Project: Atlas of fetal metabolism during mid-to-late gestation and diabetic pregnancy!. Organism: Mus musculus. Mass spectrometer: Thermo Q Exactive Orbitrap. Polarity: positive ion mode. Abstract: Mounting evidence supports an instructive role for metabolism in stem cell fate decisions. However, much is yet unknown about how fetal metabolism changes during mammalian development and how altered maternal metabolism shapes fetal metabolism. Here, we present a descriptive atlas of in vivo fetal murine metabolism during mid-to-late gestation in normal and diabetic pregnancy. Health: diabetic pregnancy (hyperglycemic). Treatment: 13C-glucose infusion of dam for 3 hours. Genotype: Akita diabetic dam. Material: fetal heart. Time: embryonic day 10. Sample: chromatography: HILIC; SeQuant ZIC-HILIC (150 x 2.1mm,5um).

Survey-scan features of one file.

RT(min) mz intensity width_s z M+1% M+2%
16.86 338.833 7.9e3 18 - - -
16.86 324.831 7.2e3 18 - - -
16.86 592.778 7.0e3 14 - - -
16.86 444.772 6.6e3 18 - - -
16.86 304.863 6.5e3 18 - - -
16.86 344.855 6.5e3 22 - - -
16.86 390.803 6.4e3 14 - - -
16.86 516.845 6.2e3 18 - - -
16.86 320.838 6.1e3 14 - - -
16.86 212.080 5.6e3 173 - - -
16.92 240.887 2.6e4 25 - - -
16.92 238.892 1.6e4 25 - - -
16.92 212.106 1.6e4 33 - - -
16.92 340.832 1.2e4 29 - - -
16.92 422.779 7.2e3 18 - - -
16.92 362.812 6.8e3 14 - - -
16.92 183.920 6.6e3 18 - - -
16.92 143.927 6.4e3 14 - - -
16.92 512.769 6.1e3 22 - - -
16.92 79.014 5.1e3 32 - - -
16.92 128.071 4.7e3 355 - - -
16.98 324.858 1.5e4 36 - - -
16.98 194.878 1.4e4 25 - - -
16.98 218.892 1.2e4 18 - - -
16.98 406.804 9.8e3 29 - - -
16.98 172.920 9.8e3 25 - - -
16.98 316.816 7.7e3 21 - - -
16.98 274.859 7.7e3 21 - - -
16.98 174.897 7.5e3 18 - - -
16.98 250.844 7.4e3 15 - - -
16.98 258.853 6.2e3 25 - - -
16.98 472.774 4.2e3 18 - - -
17.04 156.946 2.1e4 74 - - -
17.04 234.870 2.1e4 33 - - -
17.04 300.842 1.6e4 33 - - -
17.04 137.981 1.5e4 51 - - -
17.04 258.885 1.4e4 33 - - -
17.04 196.879 1.3e4 25 - - -
17.04 152.921 9.8e3 25 - - -
17.04 390.830 9.4e3 43 - - -
17.04 244.926 5.9e3 33 - - -
17.04 112.932 5.7e3 43 - - -
17.04 496.794 5.2e3 29 - - -
17.04 218.860 4.8e3 18 - - -
17.04 260.883 4.6e3 18 - - -
17.11 142.027 1.1e4 51 - - -
17.11 153.958 1.1e4 54 - - -
17.11 234.923 9.1e3 29 - - -
17.11 218.104 7.5e3 50 - - -
17.11 242.879 7.0e3 40 - - -
17.11 374.855 6.3e3 54 - - -
17.11 220.898 6.1e3 29 - - -
17.11 196.939 5.7e3 29 - - -
17.11 394.846 4.9e3 18 - - -
17.11 300.895 4.8e3 18 - - -
17.16 218.896 4.4e4 44 - - -
17.16 178.904 3.0e4 47 - - -
17.16 202.919 3.0e4 36 1 17 22
17.16 209.069 3.0e4 109 - - -
17.16 180.905 2.1e4 44 - - -
17.16 242.911 2.0e4 36 - - -
17.16 284.868 1.9e4 47 - - -
17.16 136.947 1.8e4 44 - - -
17.16 158.923 1.6e4 51 - - -
17.16 219.930 1.1e4 69 - - -
17.16 186.948 9.7e3 26 - - -
17.16 289.935 9.3e3 170 - - -
17.16 170.971 9.1e3 26 - - -
17.16 356.890 8.3e3 55 - - -
17.16 210.963 7.6e3 22 - - -
17.16 211.958 7.0e3 47 - - -
17.16 252.920 5.8e3 18 - - -
17.16 278.913 5.7e3 29 - - -
17.16 226.905 5.6e3 58 - - -
17.16 235.958 5.4e3 33 - - -
17.16 228.007 5.4e3 25 - - -
17.16 290.919 5.2e3 47 - - -
17.16 148.957 5.1e3 15 - - -
17.16 212.941 5.0e3 18 - - -
17.16 120.977 4.2e3 15 - - -
17.16 362.024 4.2e3 33 - - -
17.23 312.901 8.6e3 76 - - -
17.23 202.887 5.4e3 26 - - -
17.23 152.924 5.3e3 18 - - -
17.23 184.074 3.7e3 47 - - -
17.35 378.874 1.0e4 240 - - -
17.35 390.878 7.7e3 112 - - -
17.35 434.869 5.0e3 55 - - -
17.35 358.919 4.4e3 44 - - -
17.35 228.935 4.1e3 40 - - -
17.35 257.933 3.9e3 36 - - -
17.35 276.887 3.8e3 22 - - -
17.41 234.918 2.7e4 69 - - -
17.41 186.912 9.8e3 91 - - -
17.47 140.972 3.7e4 334 - - -
17.47 212.178 2.1e4 104 - - -
17.47 212.011 1.2e4 54 - - -
17.47 228.951 1.2e4 338 - - -
17.47 79.041 7.0e3 362 - - -
17.53 186.945 6.2e4 344 1 13 -
